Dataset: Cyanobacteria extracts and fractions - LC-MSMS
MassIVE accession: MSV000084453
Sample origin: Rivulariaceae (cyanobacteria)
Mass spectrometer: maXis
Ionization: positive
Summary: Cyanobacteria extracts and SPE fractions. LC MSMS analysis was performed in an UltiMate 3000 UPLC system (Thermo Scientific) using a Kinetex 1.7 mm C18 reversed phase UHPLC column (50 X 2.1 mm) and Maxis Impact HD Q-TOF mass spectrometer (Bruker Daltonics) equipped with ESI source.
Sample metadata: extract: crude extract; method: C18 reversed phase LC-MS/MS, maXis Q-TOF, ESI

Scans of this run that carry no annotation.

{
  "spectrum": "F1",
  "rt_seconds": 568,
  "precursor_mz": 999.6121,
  "MZ": [287.127, 355.063, 490.193, 522.187, 526.253, 536.200, 537.208, 538.216, 539.220, 554.212, 555.215, 568.228, 569.235, 570.242, 571.247, 598.240, 613.268, 625.229, 626.234, 627.238, 639.246, 657.256, 658.259, 659.261, 689.284, 690.287, 815.514, 816.519, 817.522, 846.531, 847.538, 848.545, 849.548, 850.553, 967.587, 999.611],
  "intensity": [77, 48, 63, 51, 55, 175, 194, 464, 148, 65, 41, 259, 654, 611, 186, 56, 43, 999, 417, 89, 52, 818, 343, 80, 293, 123, 80, 160, 92, 105, 563, 659, 309, 72, 46, 75]
}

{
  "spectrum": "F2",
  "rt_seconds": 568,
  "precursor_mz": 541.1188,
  "MZ": [73.016, 147.044, 149.024, 151.022, 167.036, 225.027, 281.039, 282.041, 283.032, 283.266, 299.049, 300.052, 301.049, 302.050, 344.967, 346.968, 357.062, 417.026, 418.027, 541.119],
  "intensity": [7, 8, 17, 10, 20, 8, 13, 9, 8, 8, 28, 19, 42, 13, 7, 8, 6, 9, 6, 999]
}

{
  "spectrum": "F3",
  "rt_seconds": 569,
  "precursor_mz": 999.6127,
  "MZ": [287.129, 355.063, 490.193, 522.182, 526.250, 536.197, 537.209, 538.215, 539.220, 540.222, 554.212, 568.227, 569.236, 570.241, 571.247, 598.244, 613.267, 625.230, 626.232, 627.234, 639.245, 657.257, 658.260, 659.262, 689.282, 690.284, 727.250, 815.513, 816.519, 817.524, 846.530, 847.538, 848.545, 849.546, 850.553, 999.613],
  "intensity": [48, 57, 74, 53, 46, 134, 248, 566, 161, 51, 64, 220, 567, 586, 178, 70, 53, 999, 325, 73, 55, 822, 352, 74, 230, 96, 87, 74, 230, 114, 93, 436, 543, 238, 85, 60]
}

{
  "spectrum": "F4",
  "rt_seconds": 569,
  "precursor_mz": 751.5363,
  "MZ": [127.014, 203.034, 239.222, 264.254, 311.249, 313.264, 314.269, 339.278, 495.290, 496.291, 497.307, 498.310, 499.312, 632.561, 633.565, 748.572, 749.182, 749.570, 751.536],
  "intensity": [6, 5, 7, 6, 8, 24, 6, 7, 61, 18, 130, 37, 10, 28, 17, 56, 23, 25, 999]
}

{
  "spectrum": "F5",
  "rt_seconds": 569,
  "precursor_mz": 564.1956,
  "MZ": [69.038, 95.055, 107.060, 109.075, 119.064, 123.091, 131.062, 133.077, 135.095, 139.090, 143.065, 145.077, 157.078, 183.098, 205.142, 217.140, 237.068, 237.204, 262.240, 264.256, 270.265, 278.274, 282.265, 283.196, 299.297, 310.300, 311.247, 313.263, 475.352, 549.479, 561.136, 561.362, 561.396, 561.450, 561.515, 562.516],
  "intensity": [60, 85, 82, 76, 93, 186, 96, 148, 82, 65, 95, 68, 83, 77, 110, 66, 162, 70, 139, 102, 89, 111, 192, 107, 79, 176, 419, 999, 75, 144, 134, 60, 72, 78, 107, 150]
}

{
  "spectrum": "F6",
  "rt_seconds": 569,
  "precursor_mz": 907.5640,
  "MZ": [167.036, 223.048, 237.064, 239.078, 253.121, 299.049, 355.062, 359.020, 369.078, 399.245, 415.037, 418.986, 429.082, 461.191, 475.004, 535.230, 536.234, 551.225, 561.212, 579.223, 580.225, 581.230, 593.239, 594.941, 598.233, 611.252, 613.222, 625.269, 628.242, 629.258, 630.263, 631.265, 637.482, 638.492, 863.505, 907.565],
  "intensity": [34, 40, 186, 51, 71, 71, 117, 72, 32, 30, 35, 39, 36, 48, 31, 100, 30, 58, 51, 999, 413, 78, 39, 40, 35, 82, 35, 31, 268, 974, 407, 87, 101, 41, 50, 101]
}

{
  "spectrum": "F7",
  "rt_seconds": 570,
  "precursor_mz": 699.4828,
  "MZ": [195.046, 237.065, 238.067, 527.406, 528.408, 613.444, 614.448, 615.450, 699.482],
  "intensity": [5, 33, 6, 31, 15, 271, 109, 24, 999]
}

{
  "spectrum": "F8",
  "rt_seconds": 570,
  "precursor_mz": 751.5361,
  "MZ": [239.224, 243.072, 264.253, 313.264, 337.263, 475.325, 495.290, 496.294, 497.306, 498.310, 499.315, 575.505, 614.519, 748.567, 749.552, 751.536],
  "intensity": [11, 7, 7, 48, 14, 8, 72, 15, 145, 51, 5, 8, 5, 6, 10, 999]
}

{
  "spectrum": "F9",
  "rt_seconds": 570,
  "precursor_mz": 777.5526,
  "MZ": [149.022, 223.048, 224.050, 225.028, 237.066, 239.077, 266.986, 281.039, 284.998, 285.999, 297.071, 299.051, 300.053, 301.047, 313.263, 337.265, 341.011, 355.062, 356.064, 357.059, 359.021, 360.020, 371.094, 372.094, 373.083, 429.083, 430.085, 445.113, 497.305, 498.310, 499.318, 503.106, 521.306, 522.310, 523.318, 777.553],
  "intensity": [8, 36, 9, 14, 8, 6, 7, 16, 18, 6, 9, 41, 15, 10, 14, 8, 15, 103, 36, 24, 42, 11, 36, 10, 9, 28, 10, 7, 93, 28, 11, 7, 84, 29, 13, 999]
}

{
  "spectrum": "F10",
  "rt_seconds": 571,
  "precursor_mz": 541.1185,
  "MZ": [73.014, 91.025, 149.025, 151.023, 167.034, 223.047, 224.046, 225.032, 240.079, 241.079, 264.260, 266.983, 281.037, 282.036, 282.266, 283.035, 283.268, 284.037, 284.994, 299.051, 300.050, 301.049, 302.049, 311.284, 328.956, 346.965, 355.063, 356.067, 357.057, 361.016, 362.019, 417.028, 538.440, 538.499, 539.476, 541.118],
  "intensity": [7, 7, 15, 6, 18, 20, 6, 9, 6, 6, 6, 6, 10, 12, 6, 19, 8, 16, 12, 46, 23, 44, 13, 13, 8, 11, 8, 8, 12, 6, 7, 6, 6, 7, 8, 999]
}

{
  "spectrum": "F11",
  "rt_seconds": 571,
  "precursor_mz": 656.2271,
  "MZ": [163.040, 181.052, 223.048, 225.028, 237.065, 238.066, 239.062, 240.065, 299.051, 311.088, 312.090],
  "intensity": [30, 26, 18, 12, 999, 221, 104, 11, 16, 57, 21]
}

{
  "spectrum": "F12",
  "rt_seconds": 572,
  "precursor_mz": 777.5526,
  "MZ": [147.044, 149.023, 167.034, 223.048, 224.050, 225.027, 266.986, 281.040, 284.996, 297.072, 299.050, 300.051, 301.052, 313.263, 337.266, 341.009, 355.061, 356.061, 357.059, 359.022, 360.019, 361.022, 371.092, 372.095, 373.090, 415.031, 429.081, 430.082, 431.085, 445.113, 497.305, 498.310, 521.306, 522.310, 523.316, 777.552],
  "intensity": [8, 8, 18, 52, 10, 15, 12, 18, 36, 19, 67, 18, 9, 9, 18, 25, 160, 49, 29, 55, 20, 16, 55, 18, 14, 10, 34, 20, 12, 13, 94, 25, 113, 34, 13, 999]
}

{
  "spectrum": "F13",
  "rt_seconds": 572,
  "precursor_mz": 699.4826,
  "MZ": [95.058, 142.913, 163.038, 163.059, 181.055, 223.050, 224.050, 225.023, 237.064, 238.067, 239.062, 266.984, 281.043, 284.998, 299.050, 300.046, 311.085, 341.011, 355.060, 356.063, 357.061, 359.022, 371.094, 388.156, 402.286, 429.083, 527.409, 528.412, 529.238, 613.444, 614.446, 615.463, 643.439, 696.510, 697.515, 699.483],
  "intensity": [9, 8, 8, 11, 11, 12, 12, 15, 116, 35, 18, 17, 8, 40, 52, 8, 17, 22, 73, 21, 7, 34, 16, 7, 10, 11, 39, 17, 8, 305, 112, 15, 8, 21, 26, 999]
}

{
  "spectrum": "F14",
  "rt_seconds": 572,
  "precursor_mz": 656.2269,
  "MZ": [163.040, 167.034, 181.053, 223.050, 225.025, 237.065, 238.066, 239.062, 240.069, 241.024, 299.056, 311.088, 312.091, 355.064, 381.136, 385.107, 395.180, 397.163, 653.465, 653.562, 654.479, 654.530],
  "intensity": [30, 22, 42, 16, 10, 999, 212, 109, 12, 14, 12, 62, 15, 10, 16, 11, 16, 13, 33, 10, 23, 25]
}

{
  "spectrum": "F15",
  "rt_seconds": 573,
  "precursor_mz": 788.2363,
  "MZ": [223.047, 225.027, 237.063, 281.039, 284.998, 299.051, 300.049, 313.263, 319.117, 341.007, 355.060, 356.061, 357.061, 359.019, 371.093, 372.093, 373.091, 415.034, 429.085, 444.181, 462.163, 463.168, 477.186, 480.172, 512.201, 728.530, 729.530, 755.494, 756.492, 784.185, 784.599, 785.190, 785.542, 786.183, 786.557, 788.229],
  "intensity": [167, 101, 211, 86, 135, 398, 88, 173, 250, 111, 999, 303, 195, 254, 346, 96, 105, 95, 221, 108, 420, 107, 226, 214, 308, 377, 176, 344, 125, 120, 103, 577, 132, 284, 113, 127]
}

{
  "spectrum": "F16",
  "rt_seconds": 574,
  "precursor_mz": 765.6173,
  "MZ": [116.045, 223.048, 224.049, 225.041, 226.030, 227.024, 281.038, 282.040, 284.997, 285.995, 286.998, 299.053, 300.051, 301.050, 302.048, 355.061, 356.062, 357.058, 358.060, 359.021, 359.060, 360.024, 361.021, 371.095, 372.095, 373.087, 402.294, 403.297, 404.307, 430.083, 431.082, 432.080, 461.370, 762.586, 763.592, 765.617],
  "intensity": [55, 154, 99, 96, 39, 46, 45, 48, 89, 45, 39, 157, 103, 150, 41, 217, 165, 268, 97, 56, 39, 36, 41, 64, 64, 78, 383, 99, 34, 58, 55, 38, 98, 36, 58, 999]
}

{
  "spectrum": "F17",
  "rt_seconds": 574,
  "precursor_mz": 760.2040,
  "MZ": [73.017, 207.016, 223.048, 224.049, 225.027, 226.030, 266.987, 281.039, 282.039, 283.038, 284.998, 285.999, 286.994, 297.071, 298.072, 299.051, 300.051, 301.049, 341.008, 355.062, 356.063, 357.060, 358.060, 359.021, 360.022, 361.017, 371.094, 372.094, 373.086, 402.296, 429.084, 430.084, 431.081, 445.115, 757.029, 757.579],
  "intensity": [30, 52, 542, 132, 227, 39, 60, 184, 54, 33, 197, 50, 24, 119, 40, 567, 138, 103, 50, 999, 346, 200, 47, 148, 45, 34, 305, 115, 93, 58, 177, 76, 53, 30, 23, 25]
}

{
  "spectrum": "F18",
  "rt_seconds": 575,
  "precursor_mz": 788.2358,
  "MZ": [73.016, 149.023, 167.035, 223.048, 225.026, 237.064, 238.065, 239.075, 266.986, 281.038, 284.998, 285.998, 297.071, 299.051, 300.052, 301.048, 311.087, 341.009, 342.011, 355.062, 356.062, 357.060, 358.060, 359.020, 360.020, 361.021, 371.094, 372.093, 373.085, 415.030, 416.033, 429.083, 430.084, 431.080, 445.113, 503.103],
  "intensity": [53, 78, 61, 157, 102, 577, 119, 59, 58, 148, 180, 44, 68, 431, 92, 51, 47, 125, 37, 999, 272, 133, 35, 377, 90, 55, 327, 82, 54, 79, 34, 259, 92, 44, 94, 62]
}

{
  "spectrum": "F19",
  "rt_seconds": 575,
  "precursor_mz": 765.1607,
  "MZ": [116.045, 223.048, 224.049, 225.043, 226.029, 281.038, 282.039, 283.037, 284.998, 285.997, 286.996, 297.072, 298.073, 299.051, 300.052, 301.049, 302.048, 355.062, 356.061, 357.060, 358.062, 359.021, 359.059, 360.021, 361.020, 371.094, 372.095, 373.093, 374.092, 402.295, 403.299, 429.085, 430.083, 431.080, 461.367, 765.160],
  "intensity": [14, 89, 37, 37, 14, 36, 16, 24, 33, 18, 22, 25, 16, 86, 54, 61, 16, 133, 98, 139, 35, 19, 15, 14, 21, 31, 35, 35, 15, 77, 22, 17, 20, 27, 15, 999]
}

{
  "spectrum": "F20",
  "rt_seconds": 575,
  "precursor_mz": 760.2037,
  "MZ": [73.016, 149.024, 207.016, 223.048, 224.048, 225.029, 226.027, 266.986, 281.040, 282.039, 283.037, 284.998, 285.999, 286.996, 297.071, 298.071, 299.051, 300.052, 301.048, 341.009, 342.009, 355.062, 356.062, 357.060, 358.059, 359.020, 360.022, 361.018, 371.094, 372.095, 373.085, 402.294, 429.084, 430.083, 431.082, 445.115],
  "intensity": [29, 24, 43, 544, 121, 196, 37, 72, 182, 44, 25, 194, 58, 29, 126, 49, 564, 166, 87, 41, 25, 999, 366, 198, 41, 145, 54, 27, 326, 142, 73, 25, 195, 66, 52, 31]
}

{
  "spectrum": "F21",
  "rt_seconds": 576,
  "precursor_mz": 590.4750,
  "MZ": [73.017, 111.092, 123.093, 135.093, 221.071, 239.082, 262.239, 281.034, 284.998, 299.055, 300.045, 306.235, 308.282, 310.304, 313.260, 337.263, 342.303, 348.241, 349.256, 355.063, 546.360, 575.511, 587.466, 587.546, 588.399, 588.454, 588.539, 590.474],
  "intensity": [11, 9, 8, 8, 8, 10, 9, 13, 28, 20, 8, 9, 8, 26, 29, 32, 10, 86, 9, 19, 8, 12, 17, 35, 11, 24, 24, 999]
}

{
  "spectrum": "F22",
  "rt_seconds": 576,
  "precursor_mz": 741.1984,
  "MZ": [73.016, 147.044, 149.023, 167.035, 207.015, 221.069, 225.027, 239.080, 240.082, 241.080, 281.039, 282.039, 283.036, 284.997, 299.051, 300.052, 301.049, 326.956, 341.009, 342.010, 344.967, 345.970, 355.061, 356.064, 357.060, 359.021, 360.021, 361.019, 378.292, 415.031, 416.031, 417.029, 429.084, 430.085, 503.104, 739.601],
  "intensity": [87, 127, 311, 278, 50, 172, 219, 321, 81, 48, 361, 108, 48, 104, 999, 270, 130, 55, 201, 71, 132, 46, 287, 99, 51, 507, 180, 100, 93, 270, 108, 75, 151, 61, 58, 268]
}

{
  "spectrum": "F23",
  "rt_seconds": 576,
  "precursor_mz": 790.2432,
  "MZ": [73.016, 149.023, 167.035, 223.048, 225.028, 237.064, 238.066, 239.065, 266.987, 281.039, 282.040, 284.998, 285.998, 297.071, 299.051, 300.051, 301.049, 311.088, 341.009, 342.009, 355.061, 356.062, 357.060, 358.060, 359.020, 360.021, 361.019, 371.093, 372.094, 373.085, 415.031, 429.083, 430.084, 431.081, 445.115, 503.104],
  "intensity": [51, 78, 78, 202, 104, 745, 167, 75, 68, 191, 52, 228, 52, 73, 484, 126, 75, 46, 150, 58, 999, 368, 195, 43, 442, 135, 80, 331, 113, 67, 84, 268, 126, 68, 97, 62]
}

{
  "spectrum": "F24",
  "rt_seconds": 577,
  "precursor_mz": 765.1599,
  "MZ": [223.048, 224.049, 225.041, 226.029, 227.025, 281.040, 282.040, 283.036, 284.998, 285.997, 286.996, 297.073, 298.072, 299.051, 300.052, 301.049, 302.051, 355.061, 356.062, 357.059, 358.059, 359.020, 360.021, 361.018, 371.094, 372.095, 373.090, 374.090, 402.294, 403.297, 429.086, 430.084, 431.081, 432.081, 461.369, 765.159],
  "intensity": [76, 42, 37, 11, 16, 26, 18, 19, 36, 17, 17, 15, 12, 76, 46, 51, 16, 102, 80, 113, 40, 17, 14, 21, 39, 27, 44, 13, 48, 12, 14, 16, 30, 10, 10, 999]
}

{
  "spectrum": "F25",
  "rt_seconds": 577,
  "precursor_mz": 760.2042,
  "MZ": [73.016, 149.024, 207.016, 223.048, 224.048, 225.028, 226.029, 266.987, 281.039, 282.040, 283.035, 284.997, 285.998, 286.996, 297.071, 298.072, 299.050, 300.051, 301.049, 303.010, 341.010, 355.061, 356.062, 357.060, 358.060, 359.020, 360.020, 361.017, 371.093, 372.094, 373.086, 374.077, 402.294, 429.084, 430.084, 431.083],
  "intensity": [50, 25, 41, 539, 125, 200, 44, 68, 200, 68, 30, 219, 69, 36, 137, 34, 667, 187, 94, 30, 50, 999, 330, 213, 46, 169, 55, 37, 317, 95, 81, 27, 25, 174, 77, 47]
}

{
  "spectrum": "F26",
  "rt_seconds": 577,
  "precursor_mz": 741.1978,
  "MZ": [73.016, 147.043, 149.023, 167.035, 221.069, 225.027, 226.029, 239.080, 240.081, 281.039, 282.040, 283.035, 284.998, 299.050, 300.051, 301.048, 326.956, 341.009, 342.009, 343.004, 344.968, 345.969, 355.061, 356.062, 357.060, 359.020, 360.021, 361.019, 378.294, 415.031, 416.031, 417.028, 429.083, 430.083, 503.105, 739.600],
  "intensity": [60, 143, 296, 279, 144, 197, 49, 282, 69, 389, 110, 60, 96, 999, 267, 146, 58, 212, 60, 43, 146, 53, 237, 82, 41, 525, 170, 92, 44, 313, 108, 68, 149, 64, 71, 114]
}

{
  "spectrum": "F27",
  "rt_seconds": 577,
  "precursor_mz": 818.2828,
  "MZ": [149.023, 163.039, 167.036, 181.052, 182.053, 221.068, 225.027, 226.027, 227.024, 237.065, 238.066, 239.073, 240.080, 281.040, 284.997, 299.051, 300.053, 301.050, 311.087, 312.088, 313.084, 341.007, 355.061, 356.063, 357.058, 359.019, 360.019, 373.065, 429.081, 430.084, 541.117, 636.591, 637.601, 753.551, 754.555, 815.629],
  "intensity": [74, 172, 96, 172, 51, 105, 189, 52, 54, 999, 335, 222, 55, 84, 72, 242, 112, 80, 280, 131, 105, 53, 190, 124, 77, 101, 49, 74, 75, 60, 96, 61, 47, 150, 50, 91]
}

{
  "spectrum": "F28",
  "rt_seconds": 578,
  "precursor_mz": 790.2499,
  "MZ": [73.016, 149.023, 167.035, 223.048, 225.028, 237.064, 238.065, 239.066, 266.986, 281.039, 282.040, 284.998, 285.999, 297.071, 299.051, 300.051, 301.049, 311.087, 341.009, 342.009, 355.061, 356.062, 357.059, 359.020, 360.021, 361.018, 371.093, 372.094, 373.086, 415.031, 429.083, 430.084, 431.081, 445.115, 446.115, 503.104],
  "intensity": [46, 84, 71, 175, 96, 761, 167, 75, 69, 192, 48, 207, 50, 70, 463, 126, 68, 51, 170, 55, 999, 357, 189, 419, 140, 72, 321, 116, 70, 81, 281, 119, 76, 104, 42, 66]
}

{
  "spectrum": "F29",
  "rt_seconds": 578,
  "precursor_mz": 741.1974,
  "MZ": [73.016, 147.043, 149.023, 150.023, 167.035, 168.036, 207.015, 221.068, 225.027, 226.028, 239.080, 240.081, 281.039, 282.039, 283.035, 284.997, 299.050, 300.051, 301.048, 326.956, 341.009, 342.010, 343.004, 344.967, 345.968, 355.061, 356.061, 359.020, 360.021, 361.019, 415.031, 416.031, 417.028, 429.082, 503.103, 739.597],
  "intensity": [71, 143, 322, 49, 280, 45, 48, 129, 226, 44, 275, 66, 391, 99, 48, 114, 999, 281, 144, 61, 193, 71, 44, 166, 46, 191, 70, 529, 171, 103, 273, 95, 60, 92, 50, 64]
}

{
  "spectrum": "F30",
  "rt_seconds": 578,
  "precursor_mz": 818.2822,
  "MZ": [149.023, 163.040, 167.035, 181.052, 190.053, 221.069, 225.028, 237.064, 238.065, 239.075, 240.076, 241.077, 280.251, 281.039, 299.050, 300.053, 301.049, 311.088, 312.090, 313.087, 355.061, 356.060, 357.059, 359.020, 360.021, 373.063, 429.083, 467.097, 541.119, 636.593, 637.591, 654.604, 753.549, 754.549, 815.626, 816.626],
  "intensity": [105, 154, 98, 177, 52, 120, 161, 999, 412, 288, 68, 54, 60, 80, 248, 112, 70, 289, 150, 95, 213, 121, 58, 123, 52, 68, 59, 50, 73, 181, 67, 95, 119, 53, 87, 65]
}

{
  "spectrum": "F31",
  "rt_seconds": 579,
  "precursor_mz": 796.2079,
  "MZ": [149.023, 167.035, 223.049, 225.028, 237.065, 238.065, 239.064, 240.065, 281.039, 283.037, 284.998, 286.996, 299.051, 300.051, 301.049, 341.009, 342.009, 343.008, 355.061, 356.062, 357.060, 358.061, 359.021, 359.056, 360.021, 361.018, 362.020, 371.093, 372.096, 373.092, 374.092, 429.084, 430.084, 431.081, 432.082, 796.208],
  "intensity": [62, 58, 85, 65, 333, 187, 200, 57, 88, 57, 94, 73, 258, 140, 156, 56, 53, 66, 272, 258, 384, 191, 142, 81, 112, 183, 85, 70, 78, 97, 71, 68, 75, 121, 75, 999]
}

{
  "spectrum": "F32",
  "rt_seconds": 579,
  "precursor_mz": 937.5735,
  "MZ": [492.210, 493.212, 505.221, 521.214, 522.227, 523.231, 541.245, 542.245, 549.209, 551.228, 552.230, 565.244, 577.205, 581.237, 583.252, 595.218, 596.221, 599.250, 609.234, 610.241, 611.239, 615.282, 616.286, 627.245, 628.249, 629.254, 630.253, 641.261, 642.259, 659.273, 660.276, 661.275, 796.212, 798.209, 905.553, 937.572],
  "intensity": [69, 18, 16, 22, 17, 24, 53, 18, 19, 60, 20, 21, 22, 21, 27, 79, 34, 43, 126, 44, 17, 67, 19, 999, 398, 90, 16, 47, 21, 396, 153, 32, 15, 34, 15, 54]
}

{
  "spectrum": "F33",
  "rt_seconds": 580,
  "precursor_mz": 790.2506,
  "MZ": [73.016, 149.023, 167.035, 223.048, 225.028, 237.064, 238.066, 239.067, 266.986, 281.039, 282.040, 284.997, 285.998, 297.071, 299.051, 300.051, 301.049, 311.088, 341.009, 342.009, 355.061, 356.062, 357.060, 358.059, 359.020, 360.021, 361.018, 371.093, 372.094, 373.087, 415.030, 429.083, 430.084, 431.082, 445.114, 503.104],
  "intensity": [47, 87, 76, 175, 107, 783, 173, 81, 75, 179, 54, 220, 62, 65, 472, 144, 74, 51, 160, 55, 999, 352, 194, 39, 426, 141, 88, 293, 99, 75, 81, 258, 111, 63, 91, 55]
}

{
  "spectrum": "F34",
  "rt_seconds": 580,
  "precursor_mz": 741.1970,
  "MZ": [73.016, 147.043, 149.023, 167.035, 168.037, 221.068, 225.027, 226.028, 239.080, 240.082, 281.039, 282.040, 283.035, 284.998, 299.050, 300.051, 301.049, 326.957, 341.008, 342.009, 344.968, 345.969, 355.061, 356.062, 357.061, 359.020, 360.020, 361.019, 378.293, 415.030, 416.031, 417.029, 429.084, 430.086, 503.100, 739.600],
  "intensity": [77, 129, 265, 277, 43, 112, 215, 45, 280, 68, 360, 99, 58, 98, 999, 277, 141, 62, 171, 48, 152, 45, 206, 68, 52, 509, 174, 108, 89, 267, 117, 53, 128, 56, 51, 259]
}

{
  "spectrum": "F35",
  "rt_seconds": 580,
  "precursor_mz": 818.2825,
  "MZ": [163.041, 181.052, 221.066, 225.026, 237.064, 238.066, 239.077, 262.238, 280.251, 281.039, 298.262, 299.048, 300.048, 311.086, 312.088, 313.087, 355.060, 356.063, 356.342, 357.058, 359.020, 429.088, 541.117, 542.116, 600.570, 618.579, 636.591, 637.595, 638.598, 654.603, 655.605, 753.552, 815.525, 815.624, 816.539, 816.619],
  "intensity": [129, 132, 77, 116, 730, 223, 233, 229, 380, 74, 203, 243, 92, 210, 98, 90, 290, 131, 104, 96, 142, 78, 125, 74, 91, 195, 999, 399, 160, 521, 272, 99, 200, 211, 107, 104]
}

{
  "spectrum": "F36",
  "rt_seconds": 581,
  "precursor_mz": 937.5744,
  "MZ": [221.069, 223.047, 239.082, 253.118, 299.052, 355.061, 356.060, 359.017, 371.096, 429.084, 460.183, 492.209, 493.213, 523.229, 541.242, 551.224, 577.205, 581.237, 583.255, 595.217, 596.224, 599.249, 601.230, 609.234, 610.232, 615.281, 627.243, 628.247, 629.247, 641.261, 643.235, 659.273, 660.273, 661.276, 934.227, 937.573],
  "intensity": [19, 21, 30, 25, 35, 83, 27, 36, 25, 29, 19, 59, 41, 27, 53, 38, 24, 22, 35, 84, 20, 44, 41, 125, 31, 54, 999, 413, 99, 69, 18, 420, 144, 39, 25, 42]
}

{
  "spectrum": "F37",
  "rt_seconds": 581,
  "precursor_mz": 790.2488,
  "MZ": [73.016, 149.023, 167.035, 223.048, 225.028, 237.065, 238.065, 239.067, 266.986, 281.039, 284.998, 285.999, 297.071, 299.051, 300.051, 301.048, 311.087, 341.009, 342.009, 355.061, 356.062, 357.060, 359.020, 360.021, 361.018, 371.094, 372.095, 373.086, 415.031, 429.083, 430.084, 431.083, 445.116, 446.117, 503.103, 537.303],
  "intensity": [61, 89, 91, 205, 103, 812, 189, 88, 72, 165, 218, 61, 89, 531, 118, 90, 43, 161, 59, 999, 358, 221, 453, 141, 86, 344, 144, 70, 83, 316, 112, 79, 90, 52, 64, 49]
}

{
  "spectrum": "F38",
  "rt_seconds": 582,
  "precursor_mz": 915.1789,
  "MZ": [149.024, 167.036, 223.046, 224.050, 225.028, 239.083, 299.051, 301.050, 355.060, 356.061, 357.055, 358.057, 371.093, 400.986, 415.034, 417.032, 419.991, 420.987, 429.082, 475.001, 475.997, 476.996, 564.081, 565.246, 579.260, 580.267, 581.267, 606.245, 607.250, 608.263, 625.260, 639.284, 640.284, 883.547, 884.543, 915.178],
  "intensity": [14, 20, 22, 11, 11, 12, 20, 14, 32, 30, 32, 15, 17, 11, 25, 12, 13, 14, 16, 11, 13, 18, 12, 19, 27, 19, 11, 12, 29, 15, 11, 70, 37, 27, 13, 999]
}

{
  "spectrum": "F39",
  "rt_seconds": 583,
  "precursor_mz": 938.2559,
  "MZ": [149.024, 223.047, 225.030, 237.063, 239.081, 253.118, 281.039, 284.998, 299.051, 355.062, 356.063, 357.062, 359.020, 360.021, 371.095, 400.977, 404.192, 415.031, 429.084, 432.185, 492.211, 523.228, 551.224, 581.243, 595.219, 599.252, 600.260, 609.238, 627.246, 628.249, 629.249, 659.273, 660.274, 934.229, 935.223, 936.225],
  "intensity": [84, 253, 117, 75, 72, 62, 106, 155, 235, 614, 230, 120, 172, 80, 87, 69, 65, 77, 190, 72, 262, 88, 81, 62, 79, 180, 76, 130, 999, 330, 77, 353, 187, 311, 391, 177]
}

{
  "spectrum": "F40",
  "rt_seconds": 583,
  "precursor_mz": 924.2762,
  "MZ": [73.016, 149.023, 167.035, 223.048, 224.049, 225.028, 239.080, 266.986, 281.040, 282.040, 284.998, 285.999, 297.071, 299.051, 300.052, 301.049, 341.010, 342.010, 355.062, 356.063, 357.060, 358.060, 359.021, 360.021, 361.019, 371.094, 372.095, 373.087, 415.031, 429.084, 430.085, 431.083, 445.115, 446.117, 447.113, 503.105],
  "intensity": [28, 48, 46, 171, 35, 57, 45, 54, 105, 28, 135, 31, 84, 287, 74, 42, 123, 38, 999, 350, 191, 43, 330, 99, 59, 424, 161, 86, 45, 348, 153, 88, 149, 65, 42, 29]
}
